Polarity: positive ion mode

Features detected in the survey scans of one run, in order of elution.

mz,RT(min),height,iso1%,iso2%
492.419,16.28,1.6e1,-,-
512.489,16.29,3.5e1,-,-
680.644,16.29,3.2e1,-,-
443.312,16.29,1.8e1,-,-
620.562,16.30,7.3e1,-,-
636.603,16.30,6.0e1,-,-
658.598,16.30,3.2e1,-,-
702.633,16.30,3.6e1,-,-
563.487,16.30,3.3e1,-,-
528.511,16.30,1.6e1,-,-
717.651,16.30,1.5e1,-,-
582.562,16.31,6.4e1,-,-
536.480,16.31,5.2e1,-,-
605.532,16.31,3.6e1,-,-
619.552,16.31,3.1e1,-,-
665.618,16.31,2.9e1,-,-
532.445,16.31,2.7e1,-,-
679.641,16.31,2.3e1,-,-
714.633,16.31,2.0e1,-,-
250.172,16.31,1.9e1,-,-
486.354,16.31,1.4e1,-,-
674.618,16.32,3.7e1,-,-
555.536,16.32,3.2e1,-,-
635.590,16.32,3.0e1,-,-
229.139,16.32,2.8e1,-,-
730.647,16.32,1.7e1,-,-
696.591,16.32,1.4e1,64,-
490.411,16.32,1.4e1,-,-
538.492,16.33,5.9e1,-,-
591.531,16.33,4.1e1,-,-
661.603,16.33,2.9e1,-,-
728.645,16.33,2.1e1,-,-
689.621,16.33,2.0e1,-,-
147.934,16.33,1.4e1,-,-
504.428,16.33,1.4e1,-,-
618.550,16.34,6.6e1,-,-
581.549,16.34,4.9e1,-,-
548.487,16.34,4.4e1,-,-
595.558,16.34,4.3e1,-,-
537.483,16.34,3.6e1,-,-
663.622,16.34,3.0e1,-,-
645.569,16.34,2.8e1,-,-
365.102,16.34,1.5e1,-,-
608.575,16.35,7.9e1,40,-
666.634,16.35,3.6e1,-,-
567.528,16.35,3.5e1,-,-
688.633,16.35,2.9e1,-,-
413.256,16.35,2.9e1,-,-
482.444,16.35,1.6e1,-,-
470.451,16.35,1.4e1,-,-
620.574,16.35,7.8e1,52,-
622.584,16.35,6.4e1,-,-
650.614,16.35,6.1e1,-,-
144.988,16.35,5.9e1,-,-
664.625,16.35,4.6e1,-,-
273.158,16.35,3.4e1,-,-
558.472,16.35,3.0e1,-,-
670.574,16.35,2.9e1,-,-
226.946,16.35,2.6e1,-,-
562.497,16.36,5.8e1,-,-
602.519,16.36,4.4e1,-,-
158.967,16.36,3.1e1,-,-
397.272,16.36,1.8e1,-,-
636.590,16.37,5.5e1,63,-
644.549,16.37,3.6e1,-,-
651.608,16.37,3.0e1,-,-
226.951,16.37,2.5e1,-,-
677.623,16.37,2.2e1,-,-
464.390,16.37,1.8e1,-,-
243.884,16.37,1.6e1,-,-
607.556,16.38,3.6e1,-,-
522.473,16.38,3.5e1,-,-
553.525,16.38,2.9e1,-,-
383.265,16.38,1.7e1,-,-
634.586,16.39,6.8e1,-,-
706.678,16.39,2.1e1,-,-
427.288,16.39,1.9e1,-,-
509.459,16.39,1.7e1,-,-
568.542,16.40,6.6e1,-,-
441.288,16.40,4.2e1,-,-
605.543,16.40,4.0e1,-,-
672.601,16.40,3.9e1,-,-
616.108,16.40,3.0e1,-,-
496.472,16.40,2.3e1,-,-
536.486,16.40,4.9e1,-,-
643.246,16.40,4.4e1,-,-
600.503,16.40,3.6e1,-,-
587.497,16.40,2.3e1,-,-
627.536,16.40,2.3e1,-,-
660.600,16.41,5.6e1,-,-
550.493,16.41,5.2e1,-,-
625.161,16.41,4.4e1,-,-
591.522,16.41,3.7e1,-,-
532.449,16.41,2.8e1,-,-
571.441,16.41,1.5e1,-,-
646.574,16.42,5.6e1,-,-
616.545,16.42,4.7e1,-,-
626.151,16.42,3.3e1,-,-
413.261,16.42,2.8e1,-,-
721.321,16.42,2.1e1,-,-
568.549,16.43,5.7e1,-,-
582.553,16.43,5.4e1,-,-
644.571,16.43,4.0e1,-,-
638.179,16.43,3.8e1,-,-
678.640,16.43,3.4e1,-,-
616.093,16.43,3.4e1,-,-
510.471,16.43,2.9e1,-,-
559.460,16.43,1.9e1,-,-
701.621,16.43,1.7e1,-,-
550.502,16.44,6.3e1,-,-
632.568,16.44,5.7e1,-,-
675.609,16.44,2.9e1,-,-
649.605,16.44,2.8e1,-,-
643.549,16.44,2.1e1,-,-
625.597,16.44,2.1e1,-,-
144.987,16.45,6.2e1,-,-
564.506,16.45,5.4e1,-,-
553.514,16.45,3.4e1,-,-
215.123,16.45,2.9e1,-,-
103.962,16.45,2.6e1,-,-
484.458,16.45,1.9e1,-,-
518.438,16.45,1.8e1,-,-
186.146,16.45,1.7e1,-,-
624.157,16.46,6.1e1,-,-
662.619,16.46,5.3e1,-,-
273.162,16.46,3.3e1,-,-
603.530,16.46,2.4e1,-,-
470.434,16.46,1.7e1,-,-
632.560,16.46,6.3e1,-,-
630.555,16.46,4.1e1,-,-
524.482,16.46,3.9e1,-,-
551.498,16.46,3.3e1,-,-
496.453,16.46,2.7e1,-,-
589.502,16.46,2.5e1,-,-
617.554,16.46,2.3e1,-,-
580.549,16.47,8.0e1,-,-
813.453,16.47,6.8e1,43,-
540.525,16.47,4.1e1,-,-
146.980,16.47,2.9e1,-,-
716.665,16.47,2.1e1,-,-
182.958,16.47,1.7e1,-,-
536.481,16.48,4.4e1,-,-
621.570,16.48,3.5e1,-,-
629.225,16.48,3.2e1,-,-
609.585,16.48,3.0e1,-,-
639.172,16.48,2.7e1,-,-
102.131,16.48,2.0e1,-,-
659.589,16.48,1.9e1,-,-
712.615,16.48,1.8e1,-,-
676.623,16.49,4.5e1,-,-
615.093,16.49,3.5e1,-,-
670.555,16.49,1.6e1,-,-
704.649,16.50,2.4e1,-,-
636.592,16.51,5.4e1,58,-
624.602,16.51,4.7e1,-,-
563.494,16.51,2.9e1,-,-
681.670,16.51,1.7e1,-,-
517.400,16.51,1.6e1,-,-
226.949,16.51,3.4e1,-,-
534.472,16.51,3.3e1,-,-
584.451,16.51,1.6e1,-,-
618.552,16.52,7.3e1,-,-
606.548,16.52,7.3e1,-,-
579.522,16.52,4.3e1,-,-
537.484,16.52,2.7e1,-,-
549.475,16.52,2.4e1,-,-
742.652,16.52,1.4e1,-,-
664.620,16.53,4.8e1,-,-
567.519,16.53,3.6e1,-,-
688.622,16.53,3.4e1,-,-
678.623,16.53,3.1e1,-,-
580.542,16.54,7.8e1,-,-
564.505,16.54,6.2e1,-,-
550.494,16.54,5.0e1,-,-
680.624,16.54,3.4e1,-,-
656.568,16.54,2.5e1,-,-
692.642,16.54,2.3e1,-,-
626.515,16.54,1.9e1,-,-
182.189,16.55,3.0e1,-,-
482.435,16.55,2.1e1,-,-
561.472,16.55,2.1e1,-,-
146.984,16.56,3.6e1,-,-
698.608,16.56,1.7e1,-,-
629.523,16.56,1.6e1,-,-
552.515,16.57,6.4e1,-,-
618.556,16.57,5.9e1,-,-
265.959,16.57,4.8e1,-,-
616.532,16.57,4.8e1,-,-
562.502,16.57,4.3e1,-,-
635.583,16.57,3.3e1,-,-
534.459,16.57,3.1e1,-,-
621.391,16.57,3.1e1,-,-
539.512,16.57,2.8e1,-,-
532.458,16.57,2.8e1,-,-
716.647,16.57,2.1e1,-,-
821.473,16.57,1.3e1,-,-
594.554,16.57,7.2e1,-,-
624.588,16.57,4.2e1,-,-
692.631,16.57,2.7e1,-,-
651.624,16.57,2.3e1,-,-
